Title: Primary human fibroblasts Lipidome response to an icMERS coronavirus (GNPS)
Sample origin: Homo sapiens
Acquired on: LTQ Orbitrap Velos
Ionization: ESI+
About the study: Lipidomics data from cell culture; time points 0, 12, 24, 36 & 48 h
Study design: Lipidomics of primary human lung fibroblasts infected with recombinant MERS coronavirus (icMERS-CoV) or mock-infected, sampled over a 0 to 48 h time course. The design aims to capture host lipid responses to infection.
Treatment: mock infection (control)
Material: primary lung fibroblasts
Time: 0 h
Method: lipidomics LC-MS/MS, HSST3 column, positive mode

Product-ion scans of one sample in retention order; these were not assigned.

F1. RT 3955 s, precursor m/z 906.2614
    (149.045 485)
    (221.084 578)
    (225.043 447)
    (239.095 372)
    (285.010 340)
    (299.062 539)
    (341.018 436)
    (355.070 999)
    (359.029 914)
    (429.089 354)

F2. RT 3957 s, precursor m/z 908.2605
    (149.045 999)
    (221.084 605)
    (225.043 706)
    (239.095 440)
    (285.010 634)
    (299.062 614)
    (341.018 357)
    (355.070 354)
    (359.029 717)
    (361.026 405)

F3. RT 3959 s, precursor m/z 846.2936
    (149.045 600)
    (167.056 190)
    (184.073 886)
    (221.084 999)
    (225.043 879)
    (239.095 679)
    (281.051 282)
    (295.103 356)
    (299.062 515)
    (355.070 151)

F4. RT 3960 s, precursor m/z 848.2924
    (149.045 633)
    (167.055 231)
    (184.073 503)
    (221.084 999)
    (222.085 223)
    (225.043 805)
    (239.095 687)
    (281.051 230)
    (295.103 235)
    (299.062 408)

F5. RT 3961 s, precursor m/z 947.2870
    (871.082 118)
    (887.179 134)
    (887.833 178)
    (888.985 233)
    (911.082 260)
    (912.130 306)
    (913.036 108)
    (915.827 104)
    (928.983 999)
    (930.019 792)

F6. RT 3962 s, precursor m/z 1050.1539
    (524.577 484)
    (525.580 999)
    (526.584 532)

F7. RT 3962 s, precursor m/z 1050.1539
    (524.772 570)
    (525.690 999)
    (526.617 466)

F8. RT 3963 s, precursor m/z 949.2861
    (861.961 190)
    (863.931 255)
    (888.278 192)
    (890.105 234)
    (890.932 311)
    (913.768 838)
    (917.009 235)
    (931.050 999)
    (931.982 993)
    (932.812 234)

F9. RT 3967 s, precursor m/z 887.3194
    (799.954 92)
    (826.932 279)
    (827.901 377)
    (828.906 191)
    (850.964 142)
    (851.928 110)
    (856.001 107)
    (868.975 999)
    (869.916 790)
    (870.956 177)

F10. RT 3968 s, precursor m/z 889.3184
    (759.882 99)
    (801.935 99)
    (829.013 278)
    (829.852 457)
    (830.925 262)
    (831.853 171)
    (853.825 180)
    (871.048 999)
    (871.981 925)
    (872.849 124)

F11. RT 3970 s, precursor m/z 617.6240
    (267.262 86)
    (337.351 126)
    (351.367 122)
    (365.411 122)
    (379.416 114)
    (393.405 120)
    (407.442 114)
    (421.494 87)
    (435.494 88)
    (599.743 999)

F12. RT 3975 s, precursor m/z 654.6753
    (523.752 91)
    (596.668 143)
    (597.644 123)
    (598.615 532)
    (601.830 68)
    (607.860 80)
    (618.785 62)
    (635.778 470)
    (636.798 999)
    (637.687 632)

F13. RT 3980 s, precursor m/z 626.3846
    (231.111 240)
    (240.130 158)
    (242.147 273)
    (385.327 999)
    (521.417 58)
    (595.528 74)
    (607.798 117)
    (608.874 91)

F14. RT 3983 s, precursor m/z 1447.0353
    (820.745 444)
    (839.778 385)
    (843.681 373)
    (853.573 687)
    (855.580 595)
    (870.671 848)
    (871.615 999)
    (873.600 711)
    (1428.708 832)
    (1429.545 907)

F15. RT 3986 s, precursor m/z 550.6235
    (284.295 100)
    (294.316 864)
    (296.332 999)
    (300.326 283)
    (532.583 768)

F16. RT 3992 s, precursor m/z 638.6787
    (283.320 44)
    (311.316 50)
    (397.278 154)
    (398.440 41)
    (563.785 57)
    (602.746 71)
    (603.699 133)
    (620.734 525)
    (621.733 327)
    (638.673 999)

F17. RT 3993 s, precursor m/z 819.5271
    (184.061 103)
    (322.010 114)
    (445.525 579)
    (463.490 999)
    (634.616 59)
    (759.781 55)
    (760.670 41)
    (801.105 149)
    (801.940 189)
    (802.730 185)

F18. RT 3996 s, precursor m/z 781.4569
    (340.075 179)
    (389.469 440)
    (407.471 999)
    (656.806 63)
    (721.684 140)
    (725.771 72)
    (746.841 66)
    (762.967 143)
    (763.878 294)
    (764.566 302)

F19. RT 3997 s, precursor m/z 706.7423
    (184.033 270)
    (580.483 385)
    (581.488 85)
    (646.761 95)
    (648.710 166)
    (670.789 101)
    (671.677 74)
    (674.791 60)
    (688.750 999)
    (689.709 605)

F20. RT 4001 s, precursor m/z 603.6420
    (247.266 59)
    (265.283 238)
    (351.430 58)
    (519.626 75)
    (529.565 110)
    (545.605 125)
    (561.764 81)
    (567.633 58)
    (585.654 999)
    (586.675 123)

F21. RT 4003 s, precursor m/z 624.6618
    (300.334 259)
    (352.426 179)
    (356.436 317)
    (368.433 317)
    (383.350 125)
    (578.751 126)
    (588.717 136)
    (589.705 140)
    (606.793 999)
    (607.733 216)

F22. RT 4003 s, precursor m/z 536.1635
    (149.045 378)
    (167.055 110)
    (270.279 203)
    (281.051 561)
    (298.311 182)
    (299.062 999)
    (344.976 120)
    (359.029 166)
    (415.036 552)
    (503.107 115)

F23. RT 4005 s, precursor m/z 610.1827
    (149.045 155)
    (221.084 248)
    (239.095 157)
    (281.051 113)
    (285.010 295)
    (299.062 212)
    (355.070 999)
    (400.985 110)
    (415.037 91)
    (418.996 74)

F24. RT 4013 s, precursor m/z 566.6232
    (267.251 58)
    (281.281 86)
    (282.307 96)
    (300.328 128)
    (309.353 87)
    (310.351 51)
    (547.815 51)
    (548.721 193)
    (549.652 999)

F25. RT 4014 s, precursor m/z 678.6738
    (618.810 56)
    (620.892 70)
    (632.800 42)
    (642.781 77)
    (643.872 63)
    (660.800 999)
    (661.671 507)

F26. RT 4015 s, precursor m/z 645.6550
    (421.442 110)
    (435.469 95)
    (463.454 126)
    (477.578 108)
    (491.514 97)
    (505.587 97)
    (519.634 120)
    (561.666 118)
    (609.721 105)
    (627.708 999)

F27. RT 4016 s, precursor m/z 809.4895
    (340.065 149)
    (417.498 450)
    (435.507 999)
    (750.779 109)
    (791.960 120)
    (792.589 174)

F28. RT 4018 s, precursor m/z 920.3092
    (149.045 613)
    (167.056 186)
    (184.073 739)
    (221.084 999)
    (225.043 914)
    (239.095 668)
    (281.051 294)
    (295.103 302)
    (299.062 544)
    (355.070 144)

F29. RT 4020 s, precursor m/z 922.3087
    (149.045 797)
    (167.055 238)
    (184.073 885)
    (221.084 997)
    (222.085 227)
    (225.043 999)
    (239.095 687)
    (281.051 285)
    (295.103 224)
    (299.062 514)

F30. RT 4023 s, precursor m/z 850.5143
    (184.026 316)
    (576.718 164)
    (763.497 339)
    (790.827 336)
    (791.756 638)
    (792.815 162)
    (794.833 162)
    (832.004 420)
    (832.883 999)
    (833.804 295)
